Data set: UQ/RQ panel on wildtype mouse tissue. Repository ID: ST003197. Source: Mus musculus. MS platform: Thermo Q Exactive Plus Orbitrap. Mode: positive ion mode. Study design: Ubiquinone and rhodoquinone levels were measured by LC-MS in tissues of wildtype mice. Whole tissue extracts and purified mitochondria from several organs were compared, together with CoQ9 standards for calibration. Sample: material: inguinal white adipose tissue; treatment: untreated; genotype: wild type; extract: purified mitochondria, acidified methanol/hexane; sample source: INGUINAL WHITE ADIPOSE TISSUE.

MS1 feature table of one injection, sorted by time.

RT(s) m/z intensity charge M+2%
408 604.5 5.1e4 - -
408 621.4 3.9e4 - -
408 629.5 1.5e4 - -
409 656.5 1.7e4 - -
409 822.8 3.9e4 - -
409 956.9 2.3e4 - -
411 644.5 4.5e4 - -
411 604.5 4.2e4 - -
411 694.6 3.9e4 1 -
411 744.6 1.6e4 - -
411 775.6 1.6e4 - -
411 667.6 4.9e4 - -
411 938.7 3.4e4 - -
411 704.5 1.9e4 - -
412 828.7 4.2e4 - -
412 628.5 4.0e4 - -
412 716.6 2.4e4 - -
412 672.5 3.6e4 - -
412 635.5 3.2e4 - -
412 632.6 2.7e4 - -
413 612.6 5.7e4 1 -
413 604.5 3.1e4 - -
413 845.7 2.0e4 - -
413 660.6 1.7e4 - -
414 822.8 8.2e4 1 16
414 618.6 1.6e4 - -
414 680.5 7.3e4 - -
414 843.7 7.0e4 - -
414 937.7 6.4e4 - -
414 688.5 3.7e4 - -
414 766.5 3.6e4 - -
414 613.6 2.2e4 - -
414 631.6 1.8e4 - -
414 656.5 1.6e4 - -
415 628.5 4.1e4 - -
415 682.6 3.6e4 1 -
415 702.5 2.4e4 - -
415 700.5 1.7e4 - -
416 717.6 1.7e4 - -
416 827.7 1.2e5 1 17
416 600.5 2.7e4 - -
416 887.7 1.7e4 - -
417 843.7 7.3e4 1 -
417 938.7 4.6e4 1 -
417 640.6 3.1e4 - -
417 652.6 2.3e4 - -
417 610.2 2.4e4 - -
417 957.8 1.8e4 1 -
418 697.7 8.5e4 1 -
418 632.6 2.3e4 - -
419 628.5 3.9e4 - -
419 716.6 2.2e4 - -
419 928.8 1.5e4 - -
420 652.6 2.3e4 - -
420 610.6 3.3e4 - -
420 611.2 1.6e4 - -
421 680.5 1.2e5 - -
422 616.6 2.5e4 - -
422 626.7 2.4e4 - -
422 776.8 1.6e4 - -
423 603.5 6.8e4 - -
423 638.6 4.0e4 - -
423 738.5 1.6e4 - -
423 684.2 1.5e4 - -
424 626.6 2.3e4 1 -
424 880.8 6.5e4 - -
424 644.5 4.0e4 - -
424 610.6 3.1e4 - -
425 910.7 8.5e4 - -
425 914.8 5.7e4 1 -
425 890.8 3.3e4 - -
425 610.2 2.2e4 - -
425 919.7 1.1e5 - -
425 668.6 4.9e4 - -
425 766.6 2.7e4 - -
425 616.6 2.6e4 - -
425 716.6 2.3e4 - -
426 935.7 8.6e4 1 -
426 638.6 2.9e4 - -
426 640.6 2.4e4 - -
426 776.8 1.9e4 1 -
426 697.7 1.8e4 - -
426 629.5 1.7e4 - -
426 977.7 1.5e4 - -
427 672.5 3.1e4 - -
427 613.6 2.0e4 - -
427 879.8 7.0e4 - -
428 680.5 1.1e5 1 -
428 615.6 5.5e4 - -
428 644.5 4.1e4 - -
428 951.7 3.3e4 1 -
428 626.7 2.6e4 - -
428 978.7 1.7e4 - -
430 890.8 5.5e4 1 -
430 628.5 3.4e4 - -
430 901.8 2.4e4 1 -
430 862.8 1.0e5 1 29
430 953.7 2.5e4 - -
431 883.7 1.2e5 1 -
431 603.5 7.0e4 - -
431 612.6 5.1e4 - -
431 857.7 3.6e4 1 -
431 688.5 2.8e4 - -
431 702.4 2.7e4 - -
431 610.3 2.0e4 - -
431 938.7 1.8e4 - -
432 680.5 1.1e5 1 -
432 841.7 4.4e4 1 -
432 672.5 3.6e4 - -
432 836.8 3.3e4 1 -
432 631.6 2.0e4 - -
433 610.6 3.3e4 - -
433 626.7 3.2e4 1 -
433 697.7 1.9e4 - -
433 640.6 2.6e4 1 -
433 876.8 2.3e4 - -
434 615.6 5.4e4 - -
434 744.6 1.6e4 - -
434 700.6 1.5e4 - -
435 680.5 1.1e5 - -
435 879.8 5.1e4 - -
435 899.8 2.2e4 - -
436 604.6 2.8e4 - -
437 930.9 3.4e4 - -
437 766.5 3.2e4 - -
437 672.5 2.8e4 - -
437 601.5 1.7e4 - -
438 610.2 2.4e4 - -
438 626.5 2.3e4 - -
438 680.5 8.6e4 - -
438 688.5 3.0e4 - -
439 702.4 2.7e4 - -
439 626.6 2.1e4 - -
439 991.7 1.8e4 - -
440 904.8 1.1e5 - -
440 965.7 5.4e4 1 -
440 993.7 2.1e4 - -
440 976.8 1.7e4 - -
441 928.8 1.0e5 1 -
441 930.9 6.5e4 1 -
441 855.7 1.6e4 - -
441 949.8 1.2e5 1 -
441 604.5 6.8e4 1 11
441 992.7 3.2e4 - -
441 672.5 2.9e4 - -
441 702.4 2.3e4 1 -
441 975.8 2.2e4 - -
441 632.6 2.0e4 - -
442 620.4 8.1e4 - -
442 680.5 7.3e4 - -
442 612.6 5.5e4 1 -
442 644.5 4.5e4 - -
442 642.5 3.0e4 - -
442 677.5 2.7e4 - -
442 631.6 2.3e4 - -
442 791.6 1.8e4 - -
442 775.6 1.7e4 - -
443 688.5 3.5e4 - -
443 610.6 2.7e4 - -
443 630.6 2.2e4 - -
443 766.5 3.6e4 - -
443 716.6 2.5e4 - -
443 968.7 1.8e4 - -
443 610.2 1.7e4 - -
444 629.5 2.0e4 - -
444 760.6 1.9e4 - -
444 704.5 1.9e4 - -
444 943.7 1.8e4 - -
444 958.9 1.7e4 1 -
444 632.6 1.7e4 - -
444 639.4 1.6e4 - -
445 850.8 4.7e4 1 -
445 656.5 1.5e4 - -
446 628.5 4.2e4 - -
447 610.6 2.9e4 - -
447 652.4 2.1e4 - -
447 651.5 1.8e4 - -
448 668.6 3.3e4 - -
448 704.5 1.7e4 - -
449 850.8 1.1e5 - -
449 766.5 3.3e4 - -
449 610.2 2.1e4 - -
449 688.5 3.2e4 - -
450 939.7 5.7e4 - -
450 668.6 3.6e4 - -
450 696.7 2.7e4 - -
450 716.6 2.6e4 - -
450 638.6 2.4e4 - -
450 938.7 2.1e4 - -
451 851.8 8.1e4 - -
451 933.8 2.3e4 - -
451 942.7 2.1e4 - -
451 905.8 2.0e4 - -
451 930.9 1.7e4 - -
452 640.6 2.7e4 - -
452 628.5 4.1e4 - -
453 620.5 6.4e4 - -
453 615.6 4.7e4 - -
453 852.8 2.6e4 - -
453 700.6 1.7e4 1 -
